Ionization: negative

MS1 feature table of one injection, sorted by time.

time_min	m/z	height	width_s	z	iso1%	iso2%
10.79	461.994	2.2e3	8	-	-	-
10.79	583.189	2.1e3	11	-	-	-
10.79	701.026	1.5e3	11	-	-	-
10.84	341.010	3.0e3	34	-	-	-
10.84	725.216	2.6e3	7	-	-	-
10.84	639.179	2.6e3	11	-	-	-
10.84	262.994	2.5e3	39	-	-	-
10.84	469.053	1.5e3	17	-	-	-
10.84	508.957	1.3e3	17	-	-	-
10.87	448.984	6.6e3	39	-	-	-
10.87	334.993	5.4e3	37	-	-	-
10.87	576.128	5.4e3	39	-	-	-
10.87	479.141	2.5e3	11	-	-	-
10.87	565.178	1.7e3	9	-	-	-
10.87	450.982	1.4e3	13	-	-	-
10.90	497.152	3.9e3	11	-	-	-
10.90	519.134	2.2e3	14	-	-	-
10.90	102.518	1.5e3	15	-	-	-
10.94	811.289	1.4e3	9	-	-	-
10.98	291.109	6.9e3	14	-	-	-
10.98	337.114	2.8e3	9	-	-	-
10.98	464.098	2.6e3	19	-	-	-
10.98	112.531	2.4e3	182	-	-	-
10.98	359.096	2.3e3	14	-	-	-
10.98	533.120	1.2e3	21	-	-	-
11.02	651.251	1.0e4	14	1	31	-
11.02	401.023	3.4e3	207	-	-	-
11.10	399.026	5.2e3	277	-	-	-
11.14	302.924	1.9e3	154	-	-	-
11.14	371.102	1.7e3	10	-	-	-
11.22	1165.992	2.5e3	284	-	-	-
11.26	387.115	2.2e3	177	-	-	-
11.26	609.147	1.9e3	236	-	-	-
11.30	448.144	3.0e3	17	-	-	-
11.30	161.045	2.8e3	62	-	-	-
11.30	174.956	1.4e3	35	-	-	-
11.30	416.908	1.2e3	49	-	-	-
11.34	162.954	1.9e3	51	-	-	-
11.38	293.049	4.7e3	217	-	-	-
11.38	528.166	3.6e3	234	-	-	-
11.38	223.046	1.9e3	167	-	-	-
11.38	293.124	1.9e3	41	-	-	-
11.42	279.109	1.3e3	7	-	-	-
11.50	943.316	3.4e3	54	-	-	-
11.50	160.957	3.2e3	179	-	-	-
11.54	479.141	8.4e3	10	1	20	-
11.54	433.135	2.5e3	13	-	-	-
11.54	547.128	1.8e3	12	-	-	-
11.54	242.943	1.6e3	54	-	-	-
11.58	467.013	1.4e3	51	-	-	-
11.58	275.039	1.3e3	99	-	-	-
11.63	364.893	1.4e3	51	-	-	-
11.67	351.130	3.7e3	13	-	-	-
11.67	381.015	1.6e3	182	-	-	-
11.72	162.954	1.8e3	30	-	-	-
11.72	409.045	1.5e3	10	-	-	-
11.72	291.109	1.3e3	10	-	-	-
11.76	345.083	8.3e3	13	-	-	-
11.76	299.077	4.0e3	13	-	-	-
11.76	261.098	1.9e3	15	-	-	-
11.76	519.047	1.6e3	10	-	-	-
11.80	329.085	3.6e3	12	-	-	-
11.84	408.020	2.2e3	17	-	-	-
11.84	317.996	2.0e3	17	-	-	-
11.84	355.000	1.8e3	22	-	-	-
11.84	542.061	1.6e3	12	-	-	-
11.84	535.164	1.4e3	19	-	-	-
11.84	368.035	1.2e3	17	-	-	-
11.88	232.059	1.2e4	17	1	13	-
11.88	351.133	9.7e3	12	-	-	-
11.88	294.030	8.7e3	17	-	-	-
11.88	530.109	7.8e3	12	-	-	-
11.88	429.076	7.6e3	14	1	23	-
11.88	329.151	6.6e3	12	-	-	-
11.88	210.077	6.5e3	17	-	-	-
11.88	413.104	6.4e3	14	-	-	-
11.88	994.403	5.9e3	17	1	65	-
11.88	419.121	5.5e3	14	-	-	-
11.88	300.047	5.1e3	19	-	-	-
11.88	474.073	4.2e3	14	-	-	-
11.88	548.150	4.0e3	9	-	-	-
11.88	406.023	3.8e3	17	-	-	-
11.88	497.064	3.4e3	14	-	-	-
11.88	164.072	3.4e3	17	-	-	-
11.88	532.177	3.4e3	9	-	-	-
11.88	778.470	3.1e3	17	1	42	-
11.88	593.148	3.1e3	9	-	-	-
11.88	1264.767	2.9e3	12	1	61	-
11.88	161.046	2.8e3	100	-	-	-
11.88	616.138	2.7e3	9	-	-	-
11.88	260.060	2.6e3	17	-	-	-
11.88	481.091	2.6e3	17	-	-	-
11.88	248.033	2.4e3	17	-	-	-
11.88	600.164	2.3e3	9	-	-	-
11.88	326.125	2.2e3	14	-	-	-
11.88	603.041	2.1e3	12	-	-	-
11.88	367.107	2.0e3	9	-	-	-
11.88	437.070	2.0e3	12	-	-	-
11.88	467.994	1.9e3	17	-	-	-
11.88	409.011	1.7e3	17	-	-	-
11.88	316.021	1.7e3	17	-	-	-
11.88	384.042	1.5e3	14	-	-	-
11.88	483.967	1.4e3	14	-	-	-
11.88	595.190	1.3e3	12	-	-	-
11.88	422.987	1.3e3	17	-	-	-
11.88	549.079	1.3e3	9	-	-	-
11.88	469.991	1.2e3	14	-	-	-
11.88	596.154	1.2e3	56	-	-	-
11.92	220.959	1.2e4	101	-	-	-
11.92	344.135	8.7e3	17	1	23	-
11.92	310.002	4.7e3	22	-	-	-
11.92	362.017	3.0e3	22	-	-	-
11.92	412.123	2.5e3	17	-	-	-
11.92	377.990	1.8e3	24	-	-	-
11.92	256.119	1.8e3	12	-	-	-
11.92	565.051	1.2e3	19	-	-	-
11.96	493.157	2.2e3	14	-	-	-
11.96	455.178	1.9e3	14	-	-	-
12.16	685.185	3.9e3	15	1	23	-
12.20	218.103	5.6e3	15	-	-	-
12.20	286.091	2.2e3	13	-	-	-
12.20	438.073	1.5e3	13	-	-	-
12.38	630.188	3.4e3	113	-	-	-
12.38	382.101	2.0e3	10	-	-	-
12.42	553.157	3.1e3	10	-	-	-
12.42	450.119	2.3e3	13	-	-	-
12.46	697.172	1.8e3	48	-	-	-
12.46	328.188	1.2e3	10	-	-	-
12.72	246.135	3.5e3	15	-	-	-
12.72	341.091	3.0e3	13	-	-	-
12.72	727.195	2.6e3	13	1	29	-
12.72	307.130	1.3e3	15	-	-	-
12.76	585.114	2.2e3	13	-	-	-
12.76	642.235	1.9e3	13	-	-	-
12.76	429.099	1.3e3	16	-	-	-
12.81	361.112	5.5e3	13	-	-	-
12.81	339.130	5.0e3	15	1	16	-
12.81	471.149	2.9e3	76	-	-	-
12.81	513.094	2.7e3	13	-	-	-
12.81	515.091	1.7e3	10	-	-	-
12.81	473.188	1.2e3	10	-	-	-
12.85	345.119	1.4e3	10	-	-	-
12.93	248.961	1.5e3	167	-	-	-
12.93	337.114	1.3e3	21	-	-	-
13.06	351.130	4.9e3	18	1	13	-
13.10	260.114	2.0e3	10	-	-	-
13.10	623.132	1.3e3	61	-	-	-
13.15	611.184	7.4e3	13	1	24	-
13.15	679.172	1.4e3	11	-	-	-
13.19	328.188	2.2e3	14	-	-	-
13.19	282.183	2.1e3	17	-	-	-
13.24	460.231	2.7e3	11	-	-	-
13.28	403.161	1.5e4	79	1	19	-
13.28	563.163	1.2e3	14	-	-	-
13.43	533.152	1.5e3	14	-	-	-
13.47	261.008	3.2e3	13	-	-	-
13.61	449.167	3.1e3	13	-	-	-
13.61	293.124	1.7e3	36	-	-	-
13.65	375.094	4.9e3	16	-	-	-
13.65	329.088	3.0e3	16	-	-	-
13.65	397.076	1.8e3	13	-	-	-
13.74	359.099	4.0e3	13	-	-	-
13.83	366.889	1.2e3	195	-	-	-
13.87	437.666	1.5e3	426	-	-	-
13.91	597.291	3.0e3	12	-	-	-
13.91	749.272	1.3e3	7	-	-	-
13.95	249.124	5.5e3	12	-	-	-
14.11	314.593	5.2e3	10	-	-	-
14.11	209.730	2.6e3	10	-	-	-
14.11	719.155	2.5e3	15	-	-	-
14.11	651.167	2.4e3	10	-	-	-
14.11	759.144	1.7e3	13	-	-	-
14.11	112.531	1.7e3	20	-	-	-
14.16	162.954	2.4e3	193	-	-	-
14.16	451.183	1.4e3	20	-	-	-
14.29	471.172	2.6e3	20	-	-	-
14.29	281.124	1.6e3	23	-	-	-
14.33	515.141	3.0e3	15	-	-	-
14.37	593.173	1.7e3	22	-	-	-
14.41	1319.652	1.5e3	15	1	52	-
14.49	201.581	1.8e3	10	-	-	-
14.49	413.166	1.3e3	17	-	-	-
14.53	160.957	3.3e3	77	-	-	-
14.53	833.360	2.2e3	250	-	-	-
14.53	563.162	1.6e3	10	-	-	-
14.61	565.215	1.8e3	15	-	-	-
14.65	623.131	6.6e3	14	1	26	66
14.65	201.581	5.3e3	14	-	-	-
14.65	1096.337	3.7e3	10	-	-	-
14.65	1018.322	3.3e3	15	-	-	-
14.65	539.136	3.2e3	14	-	-	-
14.65	439.138	3.1e3	14	1	20	28
14.65	1050.334	3.0e3	12	-	-	-
14.65	533.120	3.0e3	14	-	-	-
14.65	752.272	2.9e3	17	1	38	-
14.65	807.332	2.7e3	17	-	-	-
14.65	583.226	2.6e3	14	-	-	-
14.65	134.388	2.5e3	12	-	-	-
14.65	407.156	2.1e3	14	-	-	-
14.65	344.118	2.1e3	17	-	-	-
14.65	647.110	2.1e3	14	-	-	-
14.65	487.122	1.9e3	17	-	-	-
14.69	645.114	3.8e3	14	-	-	-
14.69	543.194	2.4e3	100	1	32	-
14.69	461.120	1.9e3	12	-	-	-
14.69	529.157	1.6e3	78	-	-	-
14.69	112.531	1.4e3	167	-	-	-
14.69	601.107	1.2e3	10	-	-	-
14.73	351.130	5.1e3	13	-	-	-
14.73	222.956	2.4e3	342	-	-	-
14.73	364.893	1.8e3	292	-	-	-
14.90	442.926	1.6e3	405	-	-	-
15.03	733.221	3.1e3	13	-	-	-
15.07	263.114	1.5e3	10	-	-	-
15.12	221.963	1.4e3	246	-	-	-
15.16	307.130	3.9e3	15	-	-	-
15.16	387.001	2.2e3	58	-	-	-
15.16	447.115	1.2e3	48	-	-	-
15.20	1012.355	8.6e3	10	1	47	-
15.20	501.132	2.9e3	10	-	-	-
15.20	405.050	2.6e3	13	-	-	-
15.25	365.019	1.2e4	58	1	13	-
15.25	1058.360	2.8e3	10	-	-	-
15.25	275.079	2.5e3	18	-	-	-
15.29	342.088	1.3e4	13	1	13	-
15.29	516.052	2.2e3	13	-	-	-
15.29	410.076	1.8e3	13	-	-	-
15.29	518.050	1.7e3	13	-	-	-
15.37	162.954	2.2e3	58	-	-	-
15.37	663.163	1.4e3	64	-	-	-
15.37	491.141	1.3e3	38	-	-	-
15.45	463.146	2.0e3	10	-	-	-
15.50	413.167	2.6e3	15	-	-	-
15.50	804.295	1.7e3	10	-	-	-
15.54	341.088	8.7e3	68	1	15	-
15.58	866.296	9.9e3	13	1	42	16
15.58	820.290	6.8e3	10	-	-	-
15.58	344.118	3.6e3	15	-	-	-
15.58	395.193	3.3e3	13	-	-	-
15.62	512.099	6.9e3	13	1	21	-
15.62	563.163	2.0e3	13	-	-	-
15.62	534.081	1.6e3	13	-	-	-
15.70	593.174	3.4e3	13	-	-	-
15.70	511.181	3.4e3	63	1	29	-
15.75	477.162	2.1e3	68	-	-	-
15.75	399.100	1.6e3	13	-	-	-
15.75	515.141	1.4e3	76	-	-	-
15.75	598.273	1.4e3	10	-	-	-
15.79	291.135	5.3e3	15	-	-	-
15.79	323.135	2.8e3	45	-	-	-
15.79	321.119	2.0e3	15	-	-	-
15.79	371.099	1.8e3	81	-	-	-
15.84	345.119	1.7e3	15	-	-	-
15.88	335.135	1.5e3	12	-	-	-
15.88	271.070	1.4e3	76	-	-	-
15.88	310.931	1.4e3	178	-	-	-
15.92	543.194	1.3e4	12	1	21	-
15.92	611.181	3.5e3	12	-	-	-
15.92	413.167	2.9e3	15	-	-	-
15.92	497.188	2.0e3	12	-	-	-
15.92	235.926	1.4e3	195	-	-	-
15.96	471.172	5.9e3	28	1	20	-
16.00	451.183	2.7e3	22	-	-	-
16.00	784.151	2.7e3	17	-	-	-
16.00	339.130	1.7e3	17	-	-	-
16.05	529.157	7.9e3	12	1	30	-
16.05	285.062	2.6e3	64	-	-	-
16.05	1100.689	1.6e3	117	-	-	-
16.05	390.177	1.3e3	53	-	-	-
16.08	436.219	5.5e3	13	-	-	-
16.08	405.177	4.3e3	20	1	18	-
16.08	850.300	2.9e3	17	-	-	-
16.08	549.220	2.5e3	17	-	-	-
16.13	804.295	1.1e4	12	1	30	-
16.13	387.001	3.3e3	23	-	-	-
16.13	539.160	1.5e3	33	-	-	-
16.17	174.956	1.7e3	279	-	-	-
16.21	373.114	4.3e3	15	-	-	-
16.25	365.019	1.5e4	23	1	13	6
16.25	820.290	2.2e3	16	-	-	-
16.34	527.235	2.3e3	10	-	-	-
16.39	491.141	8.1e3	16	1	21	-
16.39	411.128	5.1e3	13	-	-	-
16.43	202.072	4.1e3	18	-	-	-
16.43	270.060	2.9e3	21	-	-	-
16.43	551.183	2.2e3	16	-	-	-
16.43	444.024	1.9e3	18	-	-	-
16.43	556.089	1.6e3	67	-	-	-
16.43	158.082	1.5e3	13	-	-	-
16.47	471.149	7.4e3	15	1	18	-
16.47	606.241	3.1e3	13	-	-	-
16.47	623.131	2.5e3	15	-	-	-
16.47	201.581	2.3e3	13	-	-	-
16.47	539.137	1.6e3	13	-	-	-
16.47	446.021	1.6e3	18	-	-	-
16.47	439.138	1.5e3	10	-	-	-
16.47	533.119	1.5e3	15	-	-	-
16.47	752.272	1.4e3	13	-	-	-
16.47	625.128	1.3e3	13	-	-	-
16.47	628.224	1.3e3	13	-	-	-
16.47	337.114	1.2e3	13	-	-	-
16.51	447.115	3.8e3	13	-	-	-
16.60	1136.666	1.8e3	302	-	-	-
16.60	835.357	1.3e3	260	1	45	-
16.68	1042.647	1.3e3	257	-	-	-
16.68	829.322	1.3e3	60	-	-	-
16.72	663.163	1.4e4	14	1	30	52
16.72	221.597	8.8e3	14	-	-	-
16.72	887.395	6.9e3	9	-	-	-
16.72	479.170	6.0e3	14	-	-	-
16.72	579.168	6.0e3	14	1	24	-
16.72	685.146	5.8e3	14	-	-	-
16.72	573.151	5.5e3	14	-	-	-
16.72	792.304	4.3e3	14	-	-	-
16.72	147.732	4.2e3	14	-	-	-
16.72	623.257	3.7e3	14	-	-	-
16.72	501.152	3.3e3	14	-	-	-
16.72	641.139	2.3e3	14	-	-	-
16.72	539.181	2.0e3	12	-	-	-
16.72	489.198	1.9e3	12	-	-	-
16.72	523.120	1.7e3	12	-	-	-
16.75	647.184	4.2e3	11	-	-	-
16.75	687.142	3.4e3	14	-	-	-
16.75	593.174	3.3e3	11	-	-	-
16.75	785.290	2.6e3	11	-	-	-
16.75	174.956	1.5e3	30	-	-	-
16.79	1214.682	2.4e3	153	-	-	-
16.79	1049.293	2.1e3	48	-	-	-
16.79	647.284	1.9e3	11	-	-	-
16.79	669.266	1.7e3	14	-	-	-
16.79	834.363	1.6e3	41	-	-	-
16.83	387.094	5.9e3	14	-	-	-
16.83	455.081	5.6e3	14	-	-	-
16.83	561.058	5.4e3	11	-	-	-
16.83	409.076	3.8e3	14	-	-	-
16.83	690.199	3.2e3	14	1	46	-
16.83	563.055	3.1e3	11	-	-	-
16.83	170.544	2.9e3	12	-	-	-
16.83	377.065	2.4e3	11	-	-	-
16.87	545.178	1.8e3	19	-	-	-
16.87	343.104	1.8e3	21	-	-	-
16.95	405.177	3.1e3	16	-	-	-
16.95	394.011	2.0e3	19	-	-	-
16.95	407.045	1.8e3	21	-	-	-
16.95	447.188	1.4e3	16	-	-	-
16.95	543.194	1.4e3	14	-	-	-
16.99	423.052	8.2e3	17	1	22	61
16.99	339.058	7.2e3	19	1	12	-
16.99	635.247	6.0e3	12	1	32	-
16.99	611.263	5.3e3	12	-	-	-
16.99	497.142	4.8e3	14	-	-	-
16.99	383.146	3.9e3	19	-	-	-
16.99	633.245	3.9e3	12	-	-	-
16.99	1033.413	3.8e3	19	1	54	29
16.99	651.126	3.1e3	14	-	-	-
16.99	649.125	2.6e3	12	-	-	-
16.99	559.113	2.5e3	14	-	-	-
16.99	574.176	2.3e3	24	-	-	-
16.99	417.001	2.1e3	19	-	-	-
16.99	261.041	2.1e3	16	-	-	-
16.99	513.022	2.1e3	19	-	-	-
16.99	507.098	2.1e3	12	-	-	-
16.99	299.071	2.0e3	19	-	-	-
16.99	627.143	1.9e3	14	-	-	-
16.99	1303.777	1.9e3	14	-	-	-
16.99	446.180	1.8e3	12	-	-	-
16.99	653.123	1.7e3	17	-	-	-
16.99	451.134	1.6e3	16	-	-	-
16.99	445.128	1.4e3	19	-	-	-
16.99	453.178	1.3e3	12	-	-	-
16.99	1365.977	1.2e3	97	-	-	-
17.03	333.041	7.5e3	19	1	15	-
17.03	445.034	6.6e3	19	1	29	65
17.03	552.193	5.7e3	17	1	32	-
17.03	817.481	5.0e3	19	1	44	-
17.03	349.013	5.0e3	19	-	-	-
17.03	471.173	5.0e3	14	1	21	-
17.03	491.126	4.2e3	14	-	-	-
17.03	545.150	4.1e3	17	-	-	-
17.03	401.028	2.7e3	17	-	-	-
17.03	367.151	2.1e3	17	-	-	-
17.03	357.007	2.0e3	14	-	-	-
17.03	655.227	2.0e3	12	-	-	-
17.03	443.150	1.7e3	12	-	-	-
17.03	565.130	1.6e3	9	-	-	-
17.03	467.133	1.6e3	16	-	-	-
17.03	309.146	1.6e3	56	-	-	-
17.03	552.096	1.5e3	12	-	-	-
17.03	515.019	1.5e3	17	-	-	-
17.07	287.044	1.9e3	19	-	-	-
17.07	314.950	1.7e3	477	-	-	-
17.07	507.005	1.6e3	19	-	-	-
17.10	321.146	6.3e3	14	-	-	-
17.10	515.141	4.2e3	12	-	-	-
17.15	371.099	1.5e4	18	1	17	-
17.15	285.062	1.1e4	14	-	-	-
17.15	549.220	6.7e3	18	1	21	-
17.15	353.049	1.8e3	12	-	-	-
17.15	439.087	1.6e3	10	-	-	-
17.15	668.253	1.3e3	40	-	-	-
